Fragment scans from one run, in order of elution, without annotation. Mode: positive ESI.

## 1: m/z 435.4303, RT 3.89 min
435.4261:100 100.1143:58 417.3554:17 417.3779:15 88.1162:11 83.0871:6 317.2193:6 151.1498:6 375.2661:5 84.0834:4 228.9996:4 55.0554:1

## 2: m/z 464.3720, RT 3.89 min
74.0984:100 447.1172:53 343.0151:43 431.0855:29 207.0267:20 429.0907:17 447.4164:14 447.0930:9 88.1108:8 223.0582:5 88.1215:5 149.0264:4 447.3762:4 341.0209:3 299.9326:3

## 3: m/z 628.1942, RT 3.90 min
371.1009:100 355.0695:95 628.1946:60 445.1197:29 223.0628:28 266.9985:23 281.0511:22 341.0173:21 429.0876:19 207.0313:9 593.1575:9 297.0815:8 611.1664:6 241.0739:3 73.0484:2 389.1107:2 147.0642:2 149.0443:1 324.9840:1

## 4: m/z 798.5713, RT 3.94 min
780.5507:100 391.2839:86 798.5642:78 184.0731:20 149.0231:17 167.0341:8 279.1566:6 113.1323:2 408.3114:2 261.1480:2 713.5067:1 71.0871:1

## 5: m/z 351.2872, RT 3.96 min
351.2846:100 69.0736:11 127.0821:10 316.1989:6 155.0835:4 152.0837:4 334.1874:4 217.0885:3 197.1335:3 141.0616:3 55.0606:3 127.0887:1 84.0814:1 81.0688:1

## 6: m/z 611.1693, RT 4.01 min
371.1004:100 355.0688:64 506.8950:52 356.0794:50 372.0966:33 489.0829:31 594.2887:25 550.9404:24 356.0632:14 491.0498:8 491.0842:8 221.0800:5

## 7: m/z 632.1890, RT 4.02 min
632.1974:100 357.0665:55 375.0981:55 373.1023:36 359.0657:31 358.0667:23 374.0956:23 283.0504:20 372.1004:19 355.0732:17 268.9967:13 373.0886:13 431.0872:12 432.0892:11 300.0900:10 433.0885:10 356.0758:10 223.0629:10 597.1307:9 371.1002:9 269.9975:8 343.0234:8

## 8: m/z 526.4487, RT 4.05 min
88.1124:100 415.0358:81 491.1058:40 326.9707:36 341.0271:25 438.4446:22 327.2009:18 491.4539:18 135.0616:17 491.4312:16 341.0121:13 403.0348:13 431.0566:13 509.4644:13 100.1104:11 419.0613:11 473.4233:11 509.1162:8 207.0241:7 326.9958:7 399.0078:6 473.4428:6

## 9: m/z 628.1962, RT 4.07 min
371.1007:100 355.0684:96 628.1933:73 445.1183:28 223.0624:24 266.9982:23 281.0496:21 429.0855:19 341.0162:17 593.1505:9 297.0802:9 207.0312:8 611.1600:5 389.1116:4 241.0714:4 73.0483:3 611.1891:2 611.2947:2 611.4327:2 147.0657:2 519.1462:2 149.0434:2

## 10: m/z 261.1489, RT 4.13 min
98.9762:100 99.9782:32 160.0366:26 160.0032:25 140.9603:23 261.1456:22 159.0324:22 141.0016:19 201.0333:16 158.9998:15 140.0037:15 201.0584:13 208.1425:12 101.9488:9 141.0406:9 99.0149:9 139.0081:8 82.9990:6 243.1145:6 219.1284:6 201.0097:5 54.9882:5

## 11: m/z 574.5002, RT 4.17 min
557.4696:100 437.4371:80 419.4249:40 465.4232:39 574.5019:29 539.4700:20 401.4167:13 437.4803:9 539.4309:8 255.2243:6 265.2569:5 353.3213:5 297.2716:4 521.4375:4 335.3307:4 473.3643:3 283.2639:3 139.1141:3 205.2000:3 247.2314:2 521.4183:2 213.1825:2

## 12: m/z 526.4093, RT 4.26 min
177.0911:100 526.4138:72 327.1863:38 133.0665:23 509.4073:20 177.1170:6

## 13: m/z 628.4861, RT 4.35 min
628.4772:100 177.0918:29 611.4318:11 355.0722:7 415.2290:5 477.3615:3 371.1010:2 626.4713:2 611.4630:2 133.0654:2 281.0544:1 626.5225:1 566.3406:1 341.0148:1 485.3522:1 569.3652:1 135.0798:1 371.0833:1 593.5441:1 119.0839:1 238.1575:1

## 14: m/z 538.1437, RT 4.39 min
223.0635:100 281.0511:93 207.0321:60 521.1178:36 538.1447:29 299.0618:14 297.0828:10 503.1066:9 191.0003:4 415.0387:3 265.0193:2 225.0422:2 341.0194:1 326.9639:1 209.0105:1

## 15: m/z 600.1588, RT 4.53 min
400.9824:100 489.0531:88 505.0838:37 415.0356:20 262.9827:18 600.1516:17 207.0293:15 401.0232:14 223.0574:11 223.0706:9 565.0709:8 477.0067:8 493.0706:7 326.9539:6 415.2503:6 147.0649:6 494.2739:5 341.0099:5 477.0576:5 493.0992:4 180.9841:4 281.0553:4

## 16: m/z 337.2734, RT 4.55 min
216.9479:100 216.9791:33 84.0806:26 295.1693:25 95.0869:24 254.1116:18 254.1544:18 236.1381:17 254.1839:16 98.9789:15 320.2823:13 279.1013:12 166.0974:10 151.0875:9 254.1386:6 100.1160:4

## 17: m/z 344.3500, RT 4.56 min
344.3495:100 327.0780:32 327.0071:10 98.9854:5 251.0020:5 174.9917:4 215.0280:3 152.0583:1 327.1874:1 153.0689:1 233.0374:1 251.0433:1 228.0930:1 88.1137:1 327.2081:1 229.1055:1

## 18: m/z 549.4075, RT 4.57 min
549.4056:100 489.2528:26 532.3991:22 356.0745:21 317.1095:9 317.0988:6 265.1972:5 133.0995:5 429.3026:4 355.0620:4 355.0765:4 204.9828:3 157.1041:3 279.2088:3 159.1185:3 225.1575:3 160.9883:3 173.1364:3 490.2514:3 283.2031:3 413.2657:2 377.1348:2

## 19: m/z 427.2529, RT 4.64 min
427.2491:100 178.9988:36 164.9837:18 247.0648:13 261.0832:7 329.1347:5 194.9917:4 162.9707:3 247.0865:2 344.9722:2 329.1548:2 219.0618:1 179.0249:1 192.9787:1

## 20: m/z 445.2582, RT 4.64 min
427.2528:100 247.0634:23 179.0026:20 296.9915:17 164.9819:7 165.1111:4 341.0172:3 262.9438:1 207.0278:1

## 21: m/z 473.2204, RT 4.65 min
417.1589:100 473.2213:43 147.0199:15 361.0955:15 305.0331:7 229.0017:7 165.0301:6 210.9908:5 147.1163:4 117.0099:2 159.0195:2 225.0653:2 387.1505:1 129.0100:1 361.1921:1 57.0722:1 415.8365:1 215.0826:1 287.0220:1

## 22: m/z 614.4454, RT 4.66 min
614.4496:100 555.3834:35 555.4167:6 100.1188:3 141.0141:2 281.0194:2 594.3211:1

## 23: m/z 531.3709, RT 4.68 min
531.3640:100 293.0952:15 59.0626:12 475.2402:11 417.1544:8 367.1357:8 474.2419:7 475.2257:4 351.1574:4 293.1087:3 119.0840:1

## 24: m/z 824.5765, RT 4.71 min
806.5673:100 824.5768:77 184.0729:19 704.3048:5 764.3406:1

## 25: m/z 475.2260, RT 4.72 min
419.1672:100 475.2287:63 418.1591:22 417.1641:21 362.1031:11 361.0998:9 363.1024:9 147.0226:7 148.0216:7 418.1792:6 210.9925:5 165.0327:5 279.1238:5 117.0121:3 419.2339:3 211.9934:3 305.0511:2 231.0132:2 251.0467:1 57.0721:1

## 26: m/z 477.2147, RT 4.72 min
417.1599:100 335.1767:53 279.1125:39 361.0988:35 271.2067:16 305.0364:16 223.0520:16 215.1413:10 213.1613:5 159.0794:4 477.2178:4 241.0642:4 147.0250:3 243.1812:3 267.1156:3 205.0388:3 147.1137:3 197.1323:2 297.1321:2 193.0424:2 305.0745:2 231.1745:1

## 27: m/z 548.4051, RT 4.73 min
548.4058:100 376.3905:20 530.3901:16 394.4059:9 401.2266:3 530.4103:2 474.3639:2 531.3552:1 273.1900:1

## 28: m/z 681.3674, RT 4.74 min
621.3080:100 565.2466:43 509.1842:42 335.1768:11 453.1221:10 681.3682:7 279.1146:7 271.2054:6 223.0515:5 622.3226:3 619.3267:2 215.1428:2 397.0599:2 241.1949:1 243.1738:1

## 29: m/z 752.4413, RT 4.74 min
752.4413:100 132.1386:76 132.1086:5 86.0960:2 115.0856:2 184.0747:2 735.2806:1

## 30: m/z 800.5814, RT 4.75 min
782.5664:100 800.5765:80 184.0722:24

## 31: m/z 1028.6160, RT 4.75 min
621.3082:100 638.3357:40 1028.6207:15 565.2469:9 509.1827:7 391.2856:2 335.1723:1 1011.6227:1

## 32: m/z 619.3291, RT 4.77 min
472.3680:100

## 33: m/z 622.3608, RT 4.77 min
510.1886:100 566.2509:70 509.1854:40 454.1262:29 223.0522:18 336.1813:18 453.1229:17 279.1153:15 565.2482:14 335.1780:14 280.1181:13 272.2092:12 224.0552:10 271.2057:9 434.1577:9 433.1540:6 398.0626:5 620.3338:5 215.1430:5 397.0603:5 216.1467:4 241.0624:3

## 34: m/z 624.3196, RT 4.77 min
624.3192:100 512.1908:16 568.2562:14 511.1936:7 567.2520:3 455.1273:3 456.1298:3 510.1933:3 280.1167:2 223.0504:2 337.1830:2 272.2098:1 224.0563:1 225.0560:1 454.1248:1 336.1804:1 281.1230:1 338.1845:1 279.1178:1 273.2105:1 399.0654:1 282.1211:1

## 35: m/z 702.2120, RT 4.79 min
702.2115:100 355.0694:90 371.1006:84 429.0877:67 445.1190:60 341.0177:46 281.0509:29 667.1735:22 223.0631:21 266.9983:21 297.0825:14 207.0317:7 519.1388:6 315.0926:4 685.1848:4 651.1398:3 503.1072:3 147.0647:3 463.1284:2 184.0712:2 149.0442:2 73.0474:2

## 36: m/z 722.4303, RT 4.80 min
722.4249:100 621.3078:80 102.1289:25 509.1828:8 565.2479:6 433.1530:2 453.1186:1 335.1783:1 100.1136:1 720.1080:1

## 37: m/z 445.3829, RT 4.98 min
428.3682:100 417.3744:78 385.3470:55 403.3596:52 399.3711:29 427.3644:23 137.0587:22 291.2321:15 193.1235:13 347.2624:12 259.2022:12 165.0951:11 427.3466:11 301.2566:11 277.2145:10 429.0708:10 189.1313:9 177.0945:9 319.2683:9 151.0785:9 329.2869:9 263.2065:9

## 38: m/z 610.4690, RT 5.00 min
610.4759:100 431.3882:71 165.0893:19 266.9993:5 355.0850:4 184.0693:3 593.4466:3 593.4199:3 355.0730:2 400.9895:2 281.0551:2 592.4892:2 185.0811:2 592.4216:2 510.2368:2 503.1457:2 550.3191:1 429.0883:1 104.1057:1 125.0017:1 105.1119:1

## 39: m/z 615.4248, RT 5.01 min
615.4265:100 358.0706:27 356.0686:22 283.0514:20 282.0511:20 281.0514:17 357.0702:16 284.0518:15 373.1002:11 355.0661:11 598.1297:10 372.1118:9 297.0771:9 298.0789:8 555.2885:7 300.0847:7 299.0771:7 224.0638:7 598.1608:6 374.0988:6 207.0357:4 297.1057:4

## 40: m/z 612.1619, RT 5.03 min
281.0500:100 355.0688:98 612.1624:80 297.0796:37 371.0991:31 223.0628:19 595.1285:17 266.9967:16 299.0608:14 207.0302:13 373.0820:4 357.0645:4 400.9883:4 595.1746:2 265.0139:2 73.0470:1 373.1092:1

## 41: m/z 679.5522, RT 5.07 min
679.5513:100 184.0724:36 186.0778:24 185.0764:18 59.0628:17 187.0800:9 124.9969:5 619.2971:3 622.4887:2

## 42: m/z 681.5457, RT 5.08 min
681.5506:100 622.4748:33 498.4864:17 621.3099:8 664.4647:2 468.4731:2 565.2349:2 492.4778:1 561.3408:1 509.1582:1 679.3892:1 492.4943:1 474.4728:1 621.3870:1 468.5104:1 509.1964:1 498.5213:1

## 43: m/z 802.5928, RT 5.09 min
784.5795:100 802.5905:83 184.0732:21

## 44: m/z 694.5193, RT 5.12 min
579.5320:100 579.5642:8 74.0968:6 227.1906:5 677.4308:4 492.4773:3 184.0722:3 88.1102:2 155.0247:1

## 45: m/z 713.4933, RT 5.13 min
713.4926:100 184.0711:26 654.4269:18 444.2130:4 249.0906:3 503.2888:3 475.2715:2 654.5048:2 678.5554:1 162.9471:1 281.0403:1 86.0974:1

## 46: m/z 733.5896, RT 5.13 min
733.5834:100 184.0726:35 414.2953:14 698.5681:5 675.5219:4 675.5599:3 716.6019:3 715.5801:1 321.2606:1 124.9998:1 731.2427:1 569.2972:1 698.5991:1 339.2753:1 215.1782:1 465.3347:1 716.5372:1 673.4692:1 289.2723:1

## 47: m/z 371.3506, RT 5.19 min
129.0524:100 162.9485:63 259.1863:37 354.3775:36 353.3345:34 111.0418:32 147.0631:30 241.1752:26 69.0719:18 268.2626:18 224.1576:16 59.0622:15 284.1542:14 270.1348:14 71.0885:12 371.3495:9 243.1281:9 101.0601:8 263.2478:4 262.2663:4 59.0693:4 185.0685:4

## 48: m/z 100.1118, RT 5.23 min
55.0576:100 100.1142:90 83.0873:80 53.0421:6 58.0690:4 59.0658:2 55.0796:1 54.8914:1

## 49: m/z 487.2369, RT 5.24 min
417.1569:100 487.2408:39 147.0187:14 225.0928:7 361.0942:7 305.0431:6 165.0268:5 417.1862:2 129.0076:1

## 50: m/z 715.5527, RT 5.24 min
715.5449:100 707.5596:87 664.4625:63 648.5138:26 540.4749:21 708.5411:20 524.5148:16 706.5588:15 707.6007:14 648.4825:14 541.4599:7 540.5013:7 524.4938:6 494.5022:6 713.2734:5 616.1819:5 524.4792:4 184.0754:4 647.5371:2 518.4859:2 494.4850:2

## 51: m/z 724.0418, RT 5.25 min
665.4655:100 541.4763:60 664.4673:44 540.4754:40 724.0430:4 722.2185:4 501.4827:4 146.9812:2 500.4810:2

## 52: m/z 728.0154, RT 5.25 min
728.0195:100 518.5012:22 698.4915:15 184.0746:8 665.4430:6 553.4125:5 500.4761:4 518.5251:3 360.9923:2 264.2693:2 725.6928:2 360.9749:1

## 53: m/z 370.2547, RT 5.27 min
370.2599:100 361.2511:56 162.9438:30 262.2530:17 222.0338:16 118.9285:14 262.9792:12 222.0163:11 93.0744:5 240.0210:3

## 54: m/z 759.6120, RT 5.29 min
701.5552:100 184.0733:26 699.5266:3 683.5473:2 185.0734:1 699.5522:1

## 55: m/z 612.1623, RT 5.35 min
281.0508:100 355.0696:74 297.0820:55 612.1625:51 595.1343:24 223.0630:23 207.0314:15 299.0614:8 373.0797:7 266.9985:7 371.1009:5 265.0188:3 248.9874:1 191.0000:1

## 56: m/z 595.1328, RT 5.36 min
281.0512:100 355.0704:71 297.0811:37 595.1371:15 223.0643:14 207.0308:12 267.0007:11 371.0963:10 373.0749:6 299.0652:4 265.0166:4 248.9897:2

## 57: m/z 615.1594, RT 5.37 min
615.1611:100 358.0692:43 282.0520:42 283.0502:41 357.0685:39 356.0703:34 598.1348:33 281.0513:32 284.0500:32 299.0794:25 298.0830:23 300.0800:20 223.0641:16 355.0709:15 297.0806:13 224.0643:11 225.0609:10 207.0325:10 208.0325:6 374.0876:6 266.9991:5 209.0309:5

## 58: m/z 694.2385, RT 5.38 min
694.2470:100 100.1124:33 579.5377:18 621.3490:13 677.0862:8 511.4938:5 197.0789:4 634.0888:3 184.0746:3 661.0478:3 689.5495:3 661.0744:3 185.0729:2 677.0593:2 135.0603:2 599.0651:2 74.0986:2 217.1239:2 83.0897:2 677.5644:2 635.4821:2 217.1345:1

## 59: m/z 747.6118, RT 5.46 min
689.5542:100 747.6076:58 184.0725:35 687.3983:3 575.5027:3 743.5550:2 671.5652:2

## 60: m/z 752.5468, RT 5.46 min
693.4446:100 569.4531:75 547.4706:22 146.9817:9 653.4376:9 750.1085:5

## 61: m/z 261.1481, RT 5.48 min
98.9772:100 160.0331:16 99.9874:13 160.0023:11 159.0023:11 243.1602:7 99.9778:6 159.9934:5 159.0299:5 140.9989:5

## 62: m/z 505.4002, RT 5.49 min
59.0634:100 59.0717:37 235.0320:27 117.0313:19

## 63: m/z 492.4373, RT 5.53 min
102.1281:100 475.2869:70 363.1715:61 429.3763:42 419.2342:39 307.1060:38 492.4354:27 251.0482:23 100.1090:13 149.0260:11 475.3372:11 101.1145:9 165.0920:8 60.0824:4 149.0152:3

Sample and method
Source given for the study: Homo sapiens
Title: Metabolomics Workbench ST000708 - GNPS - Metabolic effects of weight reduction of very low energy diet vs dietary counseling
